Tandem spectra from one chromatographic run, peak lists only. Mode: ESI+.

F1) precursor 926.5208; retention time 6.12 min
strong (>30%): 371.1386 484.2245 597.3054 668.3467
medium (5-30%): 171.1109 183.1493 274.0847 343.1429 372.1382 456.2271 485.2248 598.3063 739.3813 740.3822

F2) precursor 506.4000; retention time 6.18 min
strong (>30%): 104.1056 506.4049
medium (5-30%): 132.1017 184.0721
weak (<5%): 99.1120 105.1102 123.1089 133.1053 146.0793 149.1360 179.0763 190.9672 201.1223 503.3698

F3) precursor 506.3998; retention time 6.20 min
strong (>30%): 104.1064 506.4057
medium (5-30%): 105.1085 132.1006
weak (<5%): 86.0965 184.0731

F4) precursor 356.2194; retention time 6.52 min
strong (>30%): 135.0438
medium (5-30%): 103.0556 123.0425 131.0483 133.0625 136.0463 161.0595 173.0603 175.0721 185.0667 185.1085 187.0720 215.1066 255.1415

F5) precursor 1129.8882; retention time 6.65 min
strong (>30%): 359.2942
medium (5-30%): 341.2840 360.2977
weak (<5%): 149.1321 177.1631 195.1383 209.1535 223.1693 245.2262 249.1855 263.2009 323.2735 342.2875 361.3017

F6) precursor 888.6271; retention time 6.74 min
strong (>30%): 494.3271
medium (5-30%): 323.2757 341.2866 342.2896 429.3150 455.3074 495.3304 496.3329 512.3403 513.3463
weak (<5%): 236.0851 431.3153 445.2807 495.2839

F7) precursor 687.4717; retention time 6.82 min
strong (>30%): 319.2236 391.2461
medium (5-30%): 320.2279 331.2234 392.2509
weak (<5%): 149.1293 185.0089 189.0042 351.1574 352.1707 353.1696 353.2032 355.1546 393.2444

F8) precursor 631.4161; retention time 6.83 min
strong (>30%): 319.2251 335.1883 353.1988
medium (5-30%): 253.1070 269.1082 271.1176 287.1266 320.2317 336.1938 339.2316 354.2008 371.2006 376.2065 391.2410

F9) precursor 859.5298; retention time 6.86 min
strong (>30%): 859.5367
weak (<5%): 81.0692 337.1051 437.1388 448.1443 470.3396

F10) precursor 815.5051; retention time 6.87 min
strong (>30%): 815.5102
weak (<5%): 96.0868 219.0225 319.2229 322.1879 391.2460 447.2472 461.2523 535.5325 545.1802 552.5323 553.5253 553.5550 622.0349

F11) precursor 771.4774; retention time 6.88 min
strong (>30%): 771.4861
medium (5-30%): 397.2747
weak (<5%): 137.0588 163.0698 181.1623 195.0479 195.1169 197.0854 391.2462 405.2677 415.2883 520.3740 623.4168 642.4271

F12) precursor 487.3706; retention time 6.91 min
strong (>30%): 250.0712 487.3745
medium (5-30%): 232.0581 251.0758 449.2533
weak (<5%): 107.0839 159.1172 166.0525 227.1763 250.0331 343.3178 388.2417 413.2583 431.2431

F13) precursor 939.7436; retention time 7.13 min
strong (>30%): 357.2312 639.4858 640.4892
medium (5-30%): 339.2206 358.2341 375.2427 641.4919
weak (<5%): 340.2245

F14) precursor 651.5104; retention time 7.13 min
strong (>30%): 351.2503
medium (5-30%): 323.2554 352.2537
weak (<5%): 324.2589 353.2577 355.1943

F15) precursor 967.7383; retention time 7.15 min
strong (>30%): 357.2315 667.4808 668.4846
medium (5-30%): 339.2221 358.2354 375.2415 639.4847 640.4918 669.4864
weak (<5%): 340.2243 376.2483 380.2503

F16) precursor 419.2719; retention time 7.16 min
strong (>30%): 419.2756
medium (5-30%): 95.0863 137.0605 317.2430 339.2188 357.2292 359.2584
weak (<5%): 108.0465 123.1186 155.0107 165.0946 166.0894 191.1085 203.1005

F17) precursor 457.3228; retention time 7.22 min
strong (>30%): 457.3271
medium (5-30%): 165.0901 321.2745
weak (<5%): 111.0783 121.0632 137.0949 149.0944 179.0605 187.1509 201.1637 205.1281 295.1989 384.2941 455.3260

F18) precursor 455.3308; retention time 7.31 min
strong (>30%): 455.3338
medium (5-30%): 104.1043 109.1064 115.0373 159.1150 209.0855 239.1286 269.1145 295.1634 355.2186 373.2253 399.2004 421.2990 437.3147

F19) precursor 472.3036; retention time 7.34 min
strong (>30%): 178.0501 196.0600
medium (5-30%): 134.0603 160.0389 179.0564 197.0614 354.2433 372.2526 472.3062
weak (<5%): 153.0455 175.1458 202.0444 454.2957 470.3275

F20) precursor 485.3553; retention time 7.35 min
strong (>30%): 321.2779 485.3585
medium (5-30%): 322.2796
weak (<5%): 145.1024 165.0890 166.0897 186.0662 187.0695 188.0756 225.1710 242.1654 337.1960 482.3438 483.2424

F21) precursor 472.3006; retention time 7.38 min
strong (>30%): 178.0498 196.0597
medium (5-30%): 134.0600 160.0423 179.0537 197.0621 220.0581 316.3068 372.2502 373.2552 454.2970 472.3029
weak (<5%): 132.0429 165.0934

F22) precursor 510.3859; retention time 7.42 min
strong (>30%): 104.1051 184.0734
medium (5-30%): 124.9976 166.0629 181.0285
weak (<5%): 87.0986 155.0114 159.1229 165.0894 184.9504 185.0737 256.2623 365.3503 508.3762

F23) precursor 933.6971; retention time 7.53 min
strong (>30%): 635.4555 636.4589
medium (5-30%): 337.2047 355.2159 356.2192 373.2254 637.4609

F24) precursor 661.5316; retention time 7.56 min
strong (>30%): 321.2399
medium (5-30%): 322.2431 363.2868
weak (<5%): 323.2490 355.2164 364.2898

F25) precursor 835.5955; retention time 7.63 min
strong (>30%): 373.2356 485.3599 486.3655
medium (5-30%): 374.2395 484.3535
weak (<5%): 321.2774 483.3518 484.3119 487.3686 833.4897

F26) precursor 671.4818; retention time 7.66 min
strong (>30%): 373.2327
medium (5-30%): 321.2390 355.2233 374.2390 375.2401
weak (<5%): 211.0940 255.1257 322.2421 337.2060 343.2216 363.0416 373.1613 554.3005 669.4387

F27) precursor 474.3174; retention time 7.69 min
strong (>30%): 178.0486 196.0599
medium (5-30%): 134.0592 153.0424 160.0399 197.0624
weak (<5%): 132.0433 135.0622 179.0536

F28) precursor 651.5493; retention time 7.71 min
strong (>30%): 337.2711
medium (5-30%): 184.0705 186.0757 338.2768 355.2054 373.2328 622.0218
weak (<5%): 144.0705 209.0740 209.1162 321.2420 337.1772 339.1462 356.1923

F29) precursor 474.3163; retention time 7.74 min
strong (>30%): 178.0497 196.0604
medium (5-30%): 134.0594 153.0419 160.0395 179.0524 197.0632
weak (<5%): 132.0450

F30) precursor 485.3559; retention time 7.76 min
strong (>30%): 321.2774 485.3593
medium (5-30%): 322.2773
weak (<5%): 136.9593 186.0579 187.0699 201.1651 203.0769 237.1096 267.1158 316.2967 482.3838 483.3000 483.3643

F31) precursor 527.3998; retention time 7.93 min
strong (>30%): 189.1218 198.1267 358.2616 377.2368
medium (5-30%): 95.0850 98.9749 321.2828 335.2246 358.7638 359.2651 378.2377
weak (<5%): 109.0990 116.9851 190.1228

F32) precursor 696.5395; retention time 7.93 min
strong (>30%): 358.2631 358.7648 361.2709
medium (5-30%): 189.1216 198.1269 359.2664 362.2745 377.2372
weak (<5%): 359.7670 378.2399

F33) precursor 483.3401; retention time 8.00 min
strong (>30%): 319.2590 483.3448
medium (5-30%): 98.9711 113.0331 195.1013 320.2678 377.2454 396.2662 481.3265

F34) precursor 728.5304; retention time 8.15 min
strong (>30%): 374.2570 377.2664
medium (5-30%): 197.1201 263.2386 319.1928 337.2039 374.7591 375.2532 378.2684 393.2320
weak (<5%): 130.9996 243.1423 337.2735 338.2089

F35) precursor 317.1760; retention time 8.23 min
strong (>30%): 317.1786
medium (5-30%): 104.9993 110.9729 128.9862 146.9967 187.1120 203.0592 239.0924 245.1046 279.1220
weak (<5%): 137.0296 187.0262 217.0776 251.1339

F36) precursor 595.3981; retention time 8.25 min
strong (>30%): 317.1789 335.1895
medium (5-30%): 318.1821
weak (<5%): 317.1172 319.1777 336.1908 337.1903 358.2023

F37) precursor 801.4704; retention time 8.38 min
strong (>30%): 801.4785
medium (5-30%): 207.0572 233.1931 333.2104 491.2585 523.2570 551.2839
weak (<5%): 145.0988 377.1977 387.2777 405.2159 418.2660 492.2643 713.4978

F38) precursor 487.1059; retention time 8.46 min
strong (>30%): 485.1116 485.3605 487.1077
medium (5-30%): 321.2749 484.3535
weak (<5%): 114.0895 115.0915 195.0715 238.0683 322.2829 356.3307 375.2551 399.8001

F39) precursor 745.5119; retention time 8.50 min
strong (>30%): 375.2510 393.2611
medium (5-30%): 376.2537 394.2639
weak (<5%): 125.0198 333.2420 377.2586 395.2637

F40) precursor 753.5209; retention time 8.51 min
strong (>30%): 375.2500 401.2650
medium (5-30%): 376.2519 402.2721 403.2767
weak (<5%): 125.0209 184.0703 293.2438

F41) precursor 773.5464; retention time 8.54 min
strong (>30%): 393.2607 403.2812
medium (5-30%): 394.2632 401.2688 404.2871
weak (<5%): 333.2445 393.1982 395.2718 402.2738

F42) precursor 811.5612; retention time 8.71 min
strong (>30%): 433.2922
medium (5-30%): 401.2665 402.2708 434.2971
weak (<5%): 435.2949

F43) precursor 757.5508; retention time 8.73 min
strong (>30%): 401.2655
medium (5-30%): 379.2821 402.2685
weak (<5%): 380.2829 403.2723

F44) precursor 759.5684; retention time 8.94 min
strong (>30%): 377.2655 405.2967
medium (5-30%): 378.2704 379.2749 401.2671 406.3003
weak (<5%): 402.2661

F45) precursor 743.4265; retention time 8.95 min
strong (>30%): 743.4333
medium (5-30%): 465.2117 519.2906 520.2899
weak (<5%): 93.0648 185.0425 247.1246 335.2588 363.1710 365.1478 401.2639 405.2971 466.2136 521.2949

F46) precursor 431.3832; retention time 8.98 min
strong (>30%): 149.0959 189.1280
medium (5-30%): 150.0971 203.1441
weak (<5%): 174.1090 175.1117 190.1315 413.3720

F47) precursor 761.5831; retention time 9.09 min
strong (>30%): 379.2815 405.2969
medium (5-30%): 377.2660 378.2697 380.2845 406.3004
weak (<5%): 407.3044

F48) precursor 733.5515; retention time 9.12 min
strong (>30%): 377.2661 379.2812
medium (5-30%): 378.2702 380.2849

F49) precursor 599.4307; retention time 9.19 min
strong (>30%): 319.1942 337.2054
medium (5-30%): 320.1970 338.2073 355.2169
weak (<5%): 105.0685 157.0996 165.0873 171.1170 190.1371 197.1274 221.1557 233.1513 339.2155

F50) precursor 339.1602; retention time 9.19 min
strong (>30%): 130.9992 140.9851 142.9998 167.0002 169.0130 170.9953 174.9888 176.9870 184.9881 185.0126 187.0052 189.0061 191.0013 199.0048

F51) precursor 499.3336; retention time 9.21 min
strong (>30%): 499.3403
medium (5-30%): 123.0399 140.0678 159.1211 339.2264 497.2379 497.3576
weak (<5%): 176.9859 179.1045 291.0768 291.1879 361.1450 365.1817 497.3216

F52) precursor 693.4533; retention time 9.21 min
strong (>30%): 337.1674 339.1634
medium (5-30%): 185.0117 189.0055 190.9986 199.0244 203.0216 225.0424 239.0580 335.1572 337.2722 338.1696 355.1952 379.2829

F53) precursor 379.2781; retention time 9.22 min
strong (>30%): 379.2802
medium (5-30%): 110.9745 131.0021 149.0100 167.0231 299.1547 322.2120 339.2207 340.2239 341.2257 357.2321
weak (<5%): 100.9911 113.0545 321.2082

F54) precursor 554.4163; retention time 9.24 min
strong (>30%): 223.0492 339.2216
medium (5-30%): 112.0324 149.0139 244.1561 265.2520 321.2079 322.2137 339.2917 340.2227 376.2727 395.2399 413.2553 455.2703

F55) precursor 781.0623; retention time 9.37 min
strong (>30%): 403.2813
medium (5-30%): 400.2740 400.7756 404.2850
weak (<5%): 210.1273 401.2764

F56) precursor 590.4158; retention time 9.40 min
strong (>30%): 210.1279 321.2776 359.2257 377.2361 401.2387
medium (5-30%): 189.1206 219.0212 219.1322 335.2237 360.2305 378.2428 400.2746 400.7758 419.2482

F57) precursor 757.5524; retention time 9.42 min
strong (>30%): 403.2820
medium (5-30%): 377.2661 378.2688 404.2848
weak (<5%): 405.2884

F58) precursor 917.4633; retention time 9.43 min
strong (>30%): 519.1736 520.1757
medium (5-30%): 358.1798 359.2200 376.1911 403.2791 417.1443 419.2463 437.2216 449.1327 501.1649 521.1747 533.1574 535.3015

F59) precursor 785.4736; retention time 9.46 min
strong (>30%): 403.2816
medium (5-30%): 404.2850 785.4769
weak (<5%): 405.2892 491.2611

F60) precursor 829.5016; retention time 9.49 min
strong (>30%): 829.5088
medium (5-30%): 377.2635 437.2161 519.2932 520.2955 551.2901 552.2964
weak (<5%): 133.0695 277.2505 333.2097 335.1936 378.2658 403.2823 682.4509

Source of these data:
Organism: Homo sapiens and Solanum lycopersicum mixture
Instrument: maXis
Sample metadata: material: mixture of human serum (NIST SRM 1950), human fecal extracts and tomato seedling extract; serum percent: 25; extract: 70/30 methanol/water, SPE Oasis HLB
Study: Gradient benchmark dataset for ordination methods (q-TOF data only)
